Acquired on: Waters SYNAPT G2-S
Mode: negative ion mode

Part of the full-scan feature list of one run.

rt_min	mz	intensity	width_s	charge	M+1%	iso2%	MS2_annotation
3.93	481.124	7.1e3	20	1	21	-
3.93	283.116	3.0e3	15	-	-	-
3.93	137.060	2.8e3	12	-	-	-
3.93	263.088	1.7e3	20	-	-	-
3.93	197.117	1.5e3	20	-	-	-
3.93	241.106	1.5e3	35	-	-	-
3.93	245.137	1.3e3	15	-	-	-
3.93	229.143	1.1e3	15	-	-	-
4.01	345.151	5.1e4	16	-	-	-
4.01	413.136	5.6e3	16	-	-	-
4.01	449.195	3.3e3	20	-	-	-
4.01	457.127	3.1e3	23	-	-	-
4.01	242.995	1.3e3	20	-	-	-
4.01	453.132	1.3e3	16	-	-	-
4.01	201.111	1.2e3	16	-	-	-
4.06	359.130	2.1e4	16	1	17	-
4.06	183.102	1.3e4	16	-	-	-
4.06	175.024	1.0e4	16	1	8	-
4.06	427.115	8.3e3	20	1	14	-
4.06	389.212	3.3e3	16	-	-	-
4.06	355.135	1.3e3	28	-	-	-
4.06	495.102	1.2e3	28	-	-	-
4.06	479.108	1.1e3	21	-	-	-
4.14	287.147	1.7e3	25	-	-	-
4.14	251.127	1.2e3	21	-	-	-
4.14	297.039	1.1e3	25	-	-	-
4.20	447.086	9.2e3	16	-	-	-
4.20	401.175	8.3e3	16	-	-	-
4.20	265.105	6.6e3	20	-	-	-
4.28	187.096	7.3e4	15	1	9	-	C9H15O4-
4.28	209.077	3.5e4	15	-	-	-
4.28	259.025	2.0e4	12	-	-	-
4.28	396.104	4.6e3	20	1	22	-
4.28	447.178	3.3e3	12	-	-	-
4.28	179.070	2.5e3	12	-	-	-
4.28	197.081	1.9e3	33	-	-	-
4.28	283.024	1.2e3	16	-	-	-
4.28	469.161	1.2e3	15	-	-	-
4.28	375.159	1.1e3	23	-	-	-
4.34	485.156	4.2e4	20	-	-	-
4.47	427.189	4.9e3	16	-	-	-
4.47	243.121	3.7e3	16	-	-	-
4.47	401.174	2.5e3	16	-	-	-
4.47	431.185	1.2e3	20	1	27	-
4.53	455.183	4.2e3	28	-	-	-
4.53	385.162	1.9e3	16	-	-	-
4.53	373.143	1.4e3	25	-	-	-
4.61	269.148	3.3e5	13	1	11	-
4.61	273.041	1.4e4	13	-	-	-
4.61	383.148	8.0e3	13	-	-	-
4.61	201.021	7.6e3	21	-	-	-
4.61	145.062	6.7e3	20	-	-	-
4.61	217.016	6.2e3	13	-	-	-
4.61	319.187	5.3e3	16	-	-	-
4.61	199.097	5.3e3	16	-	-	-
4.61	361.145	4.1e3	13	1	23	-
4.61	429.205	2.9e3	28	1	26	-
4.61	481.236	2.1e3	23	-	-	-
4.61	385.143	1.9e3	28	1	27	-
4.61	541.255	1.8e3	25	-	-	-
4.61	327.105	1.7e3	13	-	-	-
4.61	183.101	1.7e3	16	-	-	-
4.61	389.139	1.3e3	16	-	-	-
4.67	411.196	3.7e3	16	1	28	-
4.67	245.137	3.5e3	16	-	-	-
4.75	345.151	1.7e6	12	1	14	2
4.75	691.303	1.9e5	28	-	-	-
4.75	713.284	1.3e5	16	1	31	7
4.75	413.136	7.0e4	16	1	16	4
4.75	405.170	3.9e4	25	1	18	4
4.75	389.085	3.0e4	12	-	-	-
4.75	429.107	7.5e3	20	-	-	-
4.75	481.122	5.4e3	16	-	-	-
4.75	385.180	2.8e3	28	1	41	-
4.75	445.199	2.6e3	15	-	-	-
4.75	465.099	2.6e3	20	-	-	-
4.75	445.070	2.3e3	33	-	-	-
4.75	403.107	2.0e3	20	-	-	-
4.75	497.091	1.9e3	16	-	-	-
4.75	285.131	1.8e3	32	-	-	-
4.75	490.068	1.1e3	36	-	-	-
4.81	347.166	9.2e3	20	1	13	-
4.81	427.151	5.0e3	20	-	-	-
4.81	329.066	4.3e3	12	-	-	-
4.81	411.066	3.3e3	12	-	-	-
4.81	429.187	3.1e3	20	-	-	-
4.81	267.121	1.6e3	20	-	-	-
4.81	361.181	1.5e3	28	-	-	-
4.86	363.160	1.4e3	23	1	19	-
4.94	398.121	3.9e3	16	-	-	-
5.00	345.150	7.7e5	16	1	14	-
5.00	413.135	5.5e4	16	1	17	-
5.00	229.015	6.3e3	20	-	-	-
5.00	481.120	6.2e3	21	-	-	-
5.00	429.105	5.6e3	16	-	-	-
5.00	444.064	3.9e3	12	-	-	-
5.00	403.107	3.4e3	25	-	-	-
5.00	549.105	2.9e3	25	-	-	-
5.00	383.164	2.1e3	23	-	-	-
5.00	475.104	1.9e3	20	-	-	-
5.00	617.092	1.4e3	36	-	-	-
5.08	283.115	1.4e3	12	-	-	-
5.14	425.174	1.8e4	13	-	-	-
5.14	513.223	4.1e3	16	-	-	-
5.14	543.269	3.7e3	12	-	-	-
5.14	314.139	2.4e3	33	-	-	-
5.14	265.103	1.9e3	20	-	-	-
5.14	130.966	1.8e3	84	-	-	-
5.21	387.160	3.9e3	15	-	-	-
5.21	243.122	3.3e3	15	-	-	-
5.21	199.132	1.3e3	23	-	-	-
5.21	389.138	1.2e3	15	-	-	-
5.21	239.901	1.1e3	79	-	-	-
5.27	455.148	6.3e3	20	-	-	-
5.27	273.168	2.0e3	24	-	-	-
5.27	221.078	1.8e3	20	-	-	-
5.27	433.200	1.7e3	16	-	-	-
5.33	345.151	8.9e4	12	1	16	-
5.33	477.095	1.2e4	23	-	-	-
5.33	413.136	1.1e4	12	-	-	-
5.33	361.145	2.4e3	15	-	-	-
5.33	387.197	1.7e3	25	-	-	-
5.33	385.163	1.4e3	28	-	-	-
5.41	174.955	4.8e3	84	1	7	-
5.41	499.077	4.4e3	15	-	-	-
5.41	185.118	3.2e3	20	-	-	-
5.47	145.930	1.8e3	302	-	-	-
5.47	248.958	1.1e3	84	-	-	-
5.54	211.096	8.5e3	21	-	-	-
5.54	199.096	3.6e3	23	-	-	-
5.54	405.171	2.3e3	20	-	-	-
5.60	409.180	2.6e3	20	-	-	-
5.68	355.098	3.2e3	28	-	-	-
5.74	439.153	7.8e4	12	1	20	-
5.74	473.136	3.4e4	12	1	23	-
5.74	461.134	2.1e4	12	1	23	-
5.74	221.078	3.3e3	25	-	-	-
5.74	400.136	2.7e3	12	-	-	-
5.74	407.185	2.7e3	28	-	-	-
5.74	112.985	2.6e3	64	-	-	-
5.74	477.107	2.5e3	20	-	-	-
5.74	401.138	2.1e3	28	-	-	-
5.74	155.107	1.8e3	20	-	-	-
5.74	253.141	1.3e3	15	-	-	-
5.80	377.175	4.0e3	20	-	-	-
5.80	185.117	1.7e3	20	-	-	-
5.87	347.166	7.8e4	13	-	-	-
5.87	385.180	1.0e4	16	-	-	-
5.87	383.165	9.8e3	25	-	-	-
5.87	415.151	9.0e3	13	-	-	-
5.87	385.143	2.5e3	35	1	28	-
5.87	409.181	1.9e3	16	-	-	-
5.93	239.127	1.2e4	25	-	-	-
5.93	443.166	8.8e3	35	-	-	-
5.93	243.121	1.7e3	32	-	-	-
6.01	199.096	1.1e4	13	-	-	-
6.01	429.205	9.1e3	32	-	-	-
6.01	449.195	3.3e3	33	-	-	-
6.01	381.132	3.2e3	17	-	-	-
6.01	409.141	1.7e3	17	-	-	-
6.01	497.192	1.4e3	40	-	-	-
6.01	287.146	1.1e3	20	-	-	-
6.07	541.255	3.3e5	17	1	26	7
6.07	495.214	2.8e4	21	-	-	-
6.07	609.240	2.4e4	25	1	29	-
6.07	427.154	1.9e4	28	-	-	-
6.07	413.211	1.4e4	20	-	-	-
6.07	345.151	7.6e3	17	1	24	-
6.07	677.225	3.7e3	20	-	-	-
6.07	625.212	3.5e3	25	-	-	-
6.07	281.100	2.7e3	20	-	-	-
6.07	481.198	2.1e3	17	-	-	-
6.07	251.127	1.5e3	32	-	-	-
6.07	429.187	1.1e3	20	-	-	-
6.15	201.112	2.6e4	15	-	-	-
6.15	453.168	2.1e4	20	1	22	-
6.15	439.153	2.0e4	12	1	25	-
6.15	383.147	1.5e4	15	1	18	-
6.15	411.195	1.3e4	15	1	21	-
6.15	223.093	8.1e3	20	-	-	-
6.15	407.184	5.7e3	20	-	-	-
6.15	426.186	3.8e3	28	-	-	-
6.15	317.119	3.5e3	20	-	-	-
6.15	448.154	2.5e3	24	-	-	-
6.15	139.112	2.3e3	12	-	-	-
6.15	507.138	2.2e3	12	-	-	-
6.15	385.105	1.9e3	15	-	-	-
6.15	479.181	1.6e3	24	-	-	-
6.15	461.135	1.5e3	25	-	-	-
6.15	548.296	1.4e3	28	-	-	-
6.21	507.197	3.1e4	17	-	-	-
6.21	387.195	2.7e4	17	-	-	-
6.21	385.163	1.8e4	20	-	-	-
6.21	354.096	1.3e4	17	-	-	-
6.21	477.224	1.2e4	20	-	-	-
6.21	431.184	1.1e4	17	1	18	-
6.21	231.031	1.0e4	20	-	-	-
6.21	537.223	6.9e3	20	1	28	-
6.21	363.161	4.9e3	33	-	-	-
6.21	527.274	4.7e3	37	1	26	-
6.21	499.205	3.7e3	20	-	-	-
6.21	443.184	2.0e3	28	-	-	-
6.21	239.089	1.7e3	25	-	-	-
6.21	475.208	1.6e3	25	-	-	-
6.21	389.211	1.5e3	25	-	-	-
6.21	403.154	1.2e3	28	-	-	-
6.27	167.107	1.9e4	15	-	-	-
6.27	357.094	1.2e4	20	-	-	-
6.27	505.254	8.3e3	17	-	-	-
6.27	509.228	5.6e3	15	1	29	-
6.27	361.145	2.4e3	15	-	-	-
6.27	357.149	2.2e3	29	-	-	-
6.27	253.142	2.2e3	25	-	-	-
6.27	489.187	1.7e3	20	-	-	-
6.27	271.117	1.7e3	20	-	-	-
6.27	267.121	1.3e3	57	-	-	-
6.35	433.200	1.1e5	13	1	20	-
6.35	525.260	4.4e4	13	1	29	-
6.35	455.182	2.3e4	13	1	21	-
6.35	431.220	1.4e4	25	1	22	-
6.35	583.300	5.4e3	13	-	-	-
6.35	425.174	4.7e3	32	1	33	-
6.35	273.167	3.9e3	20	-	-	-
6.35	471.155	3.2e3	17	-	-	-
6.35	445.199	2.4e3	20	1	22	-
6.35	523.166	1.4e3	17	-	-	-
6.41	539.239	3.7e5	20	1	25	-
6.41	352.081	2.4e5	12	1	15	-
6.41	356.112	1.3e5	24	-	-	-
6.41	272.126	9.8e4	17	-	-	-
6.41	387.160	4.0e4	17	-	-	-
6.41	213.112	1.2e4	17	-	-	-
6.41	453.169	1.1e4	12	-	-	-
6.41	347.166	2.8e3	21	-	-	-
6.41	385.145	1.9e3	20	-	-	-
6.41	395.126	1.8e3	21	-	-	-
6.41	299.182	1.5e3	40	-	-	-
6.41	503.239	1.4e3	29	-	-	-
6.41	295.163	1.1e3	29	-	-	-
6.49	481.236	3.1e5	20	1	25	7
6.49	341.119	5.5e4	17	1	17	-
6.49	549.221	1.9e4	20	1	34	-
6.49	409.105	1.7e4	25	-	-	-
6.49	165.091	1.3e4	17	-	-	-
6.49	183.102	8.7e3	29	-	-	-
6.49	447.215	1.9e3	29	-	-	-
6.49	377.211	1.6e3	21	-	-	-
6.49	233.078	1.2e3	29	-	-	-
6.49	674.304	1.1e3	29	-	-	-
6.55	343.135	1.2e5	12	1	14	-
6.55	175.024	2.4e4	20	1	7	-
6.55	385.163	2.3e4	13	1	24	-
6.55	113.024	2.1e4	20	1	5	-
6.55	373.144	1.6e4	37	-	-	-
6.55	265.142	4.5e3	17	-	-	-
6.55	246.072	4.0e3	33	2	37	-
6.55	477.204	3.5e3	13	-	-	-
6.55	427.154	2.7e3	29	-	-	-
6.55	247.094	1.8e3	17	-	-	-
6.55	162.022	1.6e3	32	-	-	-
6.55	131.035	1.5e3	25	-	-	-
6.63	479.220	1.9e5	15	1	24	-
6.63	329.156	5.1e4	20	1	16	-
6.63	389.175	3.4e4	15	1	17	-
6.63	411.120	2.0e4	12	-	-	-
6.63	167.107	1.3e4	15	-	-	-
6.63	231.049	1.3e4	15	-	-	-
6.63	547.205	9.4e3	20	-	-	-
6.63	413.174	4.1e3	33	1	24	-
6.63	411.157	3.6e3	20	-	-	-
6.63	457.201	2.6e3	45	-	-	-
6.63	523.244	2.6e3	24	1	30	-
6.63	430.209	2.0e3	20	-	-	-
6.63	331.135	1.7e3	29	-	-	-
6.63	629.341	1.7e3	36	-	-	-
6.63	387.233	1.3e3	29	-	-	-
6.63	255.157	1.3e3	49	-	-	-
6.63	103.003	1.2e3	42	-	-	-
6.63	403.191	1.2e3	45	-	-	-
6.68	415.190	2.1e4	17	1	24	-
6.68	505.255	8.6e3	20	1	25	7
6.68	509.265	7.4e3	20	1	26	-
6.68	300.123	5.2e3	17	-	-	-
6.68	511.244	4.3e3	28	1	33	-
6.68	437.172	3.9e3	37	1	20	-
6.68	215.127	3.5e3	17	-	-	-
6.68	507.213	2.7e3	20	-	-	-
6.68	567.269	2.7e3	20	-	-	-
6.68	476.184	1.9e3	24	-	-	-
6.68	643.355	1.4e3	33	-	-	-
6.68	315.177	1.3e3	20	-	-	-
6.68	401.175	1.3e3	24	-	-	-
6.68	483.177	1.3e3	15	-	-	-
6.68	581.247	1.1e3	20	-	-	-
6.74	526.238	2.5e4	15	1	33	-
6.74	319.136	1.3e4	20	-	-	-
6.74	459.216	4.9e3	37	1	35	23
6.74	397.142	3.7e3	17	-	-	-
6.74	487.245	2.8e3	15	1	30	-
6.74	314.138	2.6e3	29	-	-	-
6.74	387.196	1.6e3	15	-	-	-
6.74	365.118	1.0e3	20	-	-	-
6.82	481.198	2.8e4	17	1	24	-
6.82	435.216	2.6e4	20	-	-	-
6.82	193.034	5.8e3	17	-	-	-
6.82	457.197	5.2e3	28	-	-	-
6.82	271.151	4.3e3	17	-	-	-
6.82	269.136	3.7e3	17	-	-	-
6.82	267.157	3.1e3	20	-	-	-
6.82	611.331	2.2e3	32	-	-	-
6.82	515.275	2.0e3	20	-	-	-
6.82	391.227	1.9e3	24	-	-	-
6.82	249.109	1.9e3	37	-	-	-
6.82	349.196	1.4e3	17	-	-	-
6.82	405.206	1.3e3	25	-	-	-
6.82	455.221	1.1e3	40	-	-	-
6.88	565.290	1.8e4	17	1	30	-
6.88	298.141	9.4e3	20	1	20	-
6.88	427.189	5.8e3	20	1	26	-
6.88	227.127	5.2e3	17	-	-	-
6.88	302.139	3.5e3	24	-	-	-
6.88	467.203	3.1e3	17	-	-	-
6.88	532.303	2.4e3	33	-	-	-
6.88	419.186	1.9e3	17	-	-	-
6.88	497.265	1.6e3	17	1	50	-
6.88	257.174	1.4e3	28	-	-	-
6.88	462.277	1.4e3	17	-	-	-
6.96	567.306	7.1e4	17	1	29	6
6.96	331.172	4.5e4	17	1	17	-
6.96	463.225	2.5e4	17	1	29	-
6.96	467.256	2.3e4	24	-	-	-
6.96	367.152	2.3e4	17	-	-	-
6.96	411.196	1.3e4	17	1	20	-
6.96	511.208	1.1e4	20	-	-	-
6.96	495.214	8.8e3	17	1	27	-
6.96	367.134	7.1e3	12	-	-	-
6.96	399.158	3.5e3	13	-	-	-
6.96	430.172	3.0e3	12	-	-	-
6.96	583.300	2.9e3	12	-	-	-
6.96	531.210	2.4e3	25	1	31	-
6.96	397.181	2.3e3	17	-	-	-
6.96	431.221	1.7e3	32	-	-	-
6.96	401.210	1.1e3	17	-	-	-
7.02	511.281	2.8e5	20	1	25	-
7.02	528.253	6.2e4	17	1	29	9
7.02	624.325	2.1e4	20	-	-	-
7.02	579.266	2.0e4	20	-	-	-
7.02	550.234	9.9e3	17	-	-	-
7.02	448.299	7.5e3	13	-	-	-
7.02	439.188	4.1e3	28	1	25	-
7.02	251.126	3.8e3	17	-	-	-
7.02	229.143	3.4e3	20	-	-	-
7.02	441.206	2.4e3	25	-	-	-
7.02	443.222	1.9e3	33	-	-	-
7.10	391.193	4.4e4	15	-	-	-
7.10	417.207	2.4e4	12	1	23	-
7.10	461.233	1.8e4	12	-	-	-
7.10	345.151	1.6e4	12	-	-	-
7.10	509.232	1.0e4	15	-	-	-
7.10	627.363	8.0e3	15	1	33	-
7.10	193.035	7.1e3	15	-	-	-
7.10	487.248	6.5e3	15	-	-	-
7.10	413.137	4.3e3	24	-	-	-
7.10	483.214	3.3e3	28	-	-	-
7.10	169.123	2.2e3	33	-	-	-
7.10	232.058	2.0e3	28	2	29	-
7.10	517.293	1.4e3	28	-	-	-
7.10	495.252	1.1e3	52	-	-	-
7.16	465.243	4.0e5	17	1	23	-
7.16	413.213	8.0e4	17	1	21	-
7.16	533.229	3.0e4	17	1	29	-
7.16	287.610	2.1e3	25	2	43	-
7.16	463.249	1.1e3	15	-	-	-
7.22	369.171	4.4e5	12	1	18	1
7.22	471.236	1.5e5	12	1	22	-
7.22	607.338	3.5e3	20	-	-	-
7.22	288.616	2.8e3	28	2	33	-
7.22	439.156	2.1e3	24	-	-	-
7.22	345.188	1.1e3	28	-	-	-
7.30	280.620	6.1e3	32	2	28	-
7.30	333.189	1.8e3	25	-	-	-
7.30	491.220	1.6e3	28	-	-	-
7.36	446.285	8.2e4	24	-	-	-
7.36	467.257	6.4e3	17	-	-	-
7.36	611.369	4.4e3	20	-	-	-
7.36	515.275	3.7e3	28	-	-	-
7.36	421.220	2.9e3	28	1	24	-
7.36	410.194	2.4e3	32	-	-	-
7.36	245.065	2.3e3	25	2	24	-
7.36	419.222	2.3e3	17	-	-	-
7.36	238.075	2.1e3	43	2	32	-
7.36	315.178	1.1e3	20	-	-	-
7.43	489.262	3.3e4	17	-	-	-
7.43	511.245	7.4e3	17	-	-	-
7.43	359.166	2.2e3	12	-	-	-
7.49	513.263	3.1e4	20	-	-	-
7.49	535.243	5.5e3	16	-	-	-
7.49	567.307	4.0e3	16	-	-	-
7.49	243.159	3.0e3	13	-	-	-
7.49	471.251	2.1e3	16	-	-	-
